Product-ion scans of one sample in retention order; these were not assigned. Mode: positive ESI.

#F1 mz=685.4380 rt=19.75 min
       m/z        int
=====================
    77.048         81
   110.071         84
   115.087         84
   120.085        123
   128.075         84
   136.074         98
   141.103         84
   159.089        165
   165.053         84
   183.147        168
   211.145        249
   212.149        144
   215.137        218
   226.112         98
   229.154       1000
   230.156        260
   232.095        112
   244.070         84
   245.131         98
   246.130         84
   247.145        333
   248.151        158
   263.142        168
   302.163         98
   311.215         84
   321.156         91
   327.274         84
   338.124         84
   344.196        628
   345.195        137
   358.210        147
   430.294        126
   440.293        154
   457.274        179
   458.281         98
   468.261         95

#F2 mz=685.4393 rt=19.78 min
       m/z        int
=====================
   107.910         71
   123.098         87
   129.103        127
   130.083         71
   136.076         81
   157.063         81
   159.093         75
   165.051         75
   169.132         71
   170.136         71
   183.150         71
   185.128         81
   195.094         84
   211.141        171
   229.156       1000
   230.156        127
   233.095         75
   243.142         71
   245.158         84
   247.144        276
   248.143         90
   260.203         87
   263.139        174
   308.189         78
   344.198        407
   345.200        183
   366.129         90
   371.142         99
   428.307         81
   429.282         87
   437.205        134
   439.289        183
   440.306        106
   457.280         78
   565.100         84
   586.361         87

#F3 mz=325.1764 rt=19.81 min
       m/z        int
=====================
   107.088         43
   109.045       1000
   110.049        107
   116.049        212
   121.044         44
   125.040         47
   129.068         56
   133.045         38
   141.055         53
   154.068         58
   156.079        159
   158.064         41
   166.065        188
   167.070         81
   207.066         70
   215.085         44
   216.088         44
   218.063         53
   220.068         50
   221.063        185
   222.069         79
   227.068        128
   234.025         43
   234.070        368
   235.077         93
   238.068         98
   242.100        172
   243.097         43
   246.078         92
   247.081        209
   248.083         67
   250.102         56
   261.099         99
   262.102        478
   263.102        136
   280.111         87

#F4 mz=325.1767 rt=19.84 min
       m/z        int
=====================
    89.037         31
   109.045       1000
   110.048         57
   116.050        150
   117.055         31
   121.042         33
   123.024         86
   129.071         55
   130.062         40
   142.065         57
   156.079        122
   166.064        126
   184.072         36
   215.086         34
   221.062        101
   222.071         44
   227.074        120
   228.078         36
   229.133         34
   234.070        428
   235.080         61
   236.087         60
   238.064         51
   241.088         53
   242.095         60
   243.095         62
   246.070         39
   247.078        312
   248.081         61
   250.100        130
   260.086         60
   261.094         46
   261.951         34
   262.103        281
   263.104        116
   307.157        104

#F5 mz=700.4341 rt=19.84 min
       m/z        int
=====================
   104.051        115
   118.085        235
   120.081        294
   157.061        136
   174.085        139
   183.150        142
   184.074        102
   201.123        232
   202.079        214
   214.154        136
   215.144        198
   217.138        232
   225.125        186
   229.118       1000
   230.125        217
   242.149        681
   243.159        207
   297.181         99
   341.216        232
   342.205        845
   343.204        115
   349.152        207
   350.152        139
   355.233        207
   357.175        211
   359.229        368
   360.225        198
   361.245        111
   453.241        121
   455.289        102
   470.258        613
   471.264        170
   472.315        127
   555.351        115
   566.327         99
   583.345        195

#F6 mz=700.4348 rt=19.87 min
       m/z        int
=====================
   101.072        112
   102.066        106
   120.080        240
   129.105        106
   174.089        115
   183.111         93
   201.123        399
   202.083        224
   214.155        122
   215.137        230
   217.134        212
   227.179        112
   229.119        738
   230.125        140
   231.099        134
   242.148        935
   243.154        146
   245.093        100
   297.185        174
   315.209        128
   321.156        100
   331.142        106
   341.222        246
   342.202       1000
   355.233        199
   359.228        676
   360.231        212
   365.225        196
   383.234        103
   425.242        106
   455.294        203
   470.262        617
   471.270        159
   472.307        140
   583.345        280
   584.340        165

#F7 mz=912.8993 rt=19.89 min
       m/z        int
=====================
   167.077         65
   168.790         65
   204.096         84
   223.124         78
   226.080         65
   227.955         65
   229.156         71
   231.170        314
   254.110         81
   256.184         74
   284.152         68
   285.164         81
   294.152         71
   306.133         65
   318.200         71
   371.200         81
   377.109         68
   415.254       1000
   416.256        246
   417.261         94
   426.198        113
   502.285        541
   502.335        136
   503.164         84
   503.295        172
   504.293        110
   555.256         84
   556.242        104
   639.196        107
   670.284         94
   769.340        120
   770.327         78
   789.337         68
   810.530         71
   837.829         68
   838.813         78

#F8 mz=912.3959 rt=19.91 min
       m/z        int
=====================
   132.115         77
   133.105         67
   146.116         64
   185.873         71
   187.097         67
   207.109         71
   214.883         74
   231.168        263
   232.170         54
   257.162         71
   266.149        121
   284.154         71
   285.164         91
   294.137         84
   312.153         77
   313.155         64
   318.206         98
   361.212         71
   372.195         54
   397.238         74
   415.254       1000
   416.193         77
   416.257        263
   425.190         64
   482.226         77
   502.286        364
   503.296        138
   555.223        158
   555.240         61
   632.323         61
   685.292         67
   769.333        104
   799.396         77
   800.346         71
   837.844         64
   843.173         84

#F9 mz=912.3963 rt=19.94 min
       m/z        int
=====================
   132.105        141
   157.103         71
   158.978         78
   167.090         71
   185.092         89
   231.171        201
   245.099         74
   266.150         67
   286.176         89
   312.157        112
   317.855         71
   318.209         71
   341.040         78
   352.185         86
   353.189         56
   357.187         71
   371.191         89
   413.845         74
   415.254       1000
   416.259        119
   417.257         74
   426.197        126
   502.285        364
   503.291        119
   555.227        104
   556.237         71
   631.323        130
   641.185         59
   671.296         71
   760.375         59
   769.352        134
   770.355         74
   780.787         78
   799.384         74
   820.830         78
   837.817         78

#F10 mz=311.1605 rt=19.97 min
       m/z        int
=====================
   109.045       1000
   110.047        107
   116.047        133
   129.067         84
   130.065         68
   140.992         71
   145.055         81
   154.075         87
   164.869         78
   166.065        162
   218.055         81
   218.880         71
   220.071        136
   221.077         74
   222.073        107
   225.900         74
   226.747         71
   227.068        107
   228.102         74
   234.019         91
   234.072        417
   235.094        100
   236.091         81
   241.095         71
   242.101         94
   247.079        346
   248.089        113
   250.104        136
   260.084         78
   261.079         84
   261.105        117
   262.103        327
   263.102        117
   267.137         74
   272.897         71
   293.142         81

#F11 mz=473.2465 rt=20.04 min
       m/z        int
=====================
   101.120         63
   110.071         75
   120.081        198
   126.034         86
   136.071         60
   141.091         55
   143.125         60
   163.107         55
   166.046         60
   168.122         78
   169.133        141
   170.136        115
   186.084         55
   191.141         55
   197.129        112
   199.069         57
   212.154         57
   214.793         66
   215.139       1000
   215.172         63
   216.137         80
   225.124         57
   229.112         57
   231.109        210
   236.125         60
   244.169         72
   248.103         57
   259.107         63
   287.219         63
   293.840         57
   296.166         72
   315.961         57
   362.173         69
   398.146         55
   407.122         63
   471.223         66

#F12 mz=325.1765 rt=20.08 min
       m/z        int
=====================
   109.045       1000
   110.049        106
   116.049        215
   121.047         52
   123.026         38
   125.042         32
   129.072         33
   140.053         59
   144.045         31
   156.079         66
   166.065        167
   221.065        129
   222.070         90
   227.075         92
   228.076         43
   234.072        266
   235.078        106
   236.087        107
   238.063         68
   240.078         41
   241.088         72
   242.096        120
   247.078        187
   248.081         98
   250.101         63
   260.085         52
   262.102        274
   263.106        121
   307.161         31

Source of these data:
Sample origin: Homo sapiens
Mass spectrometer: maXis
Clinical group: cystic fibrosis
Method: maXis instrument, HPLC
Material: sputum
Title: CF sputum HPLC CF v non-CF maxis
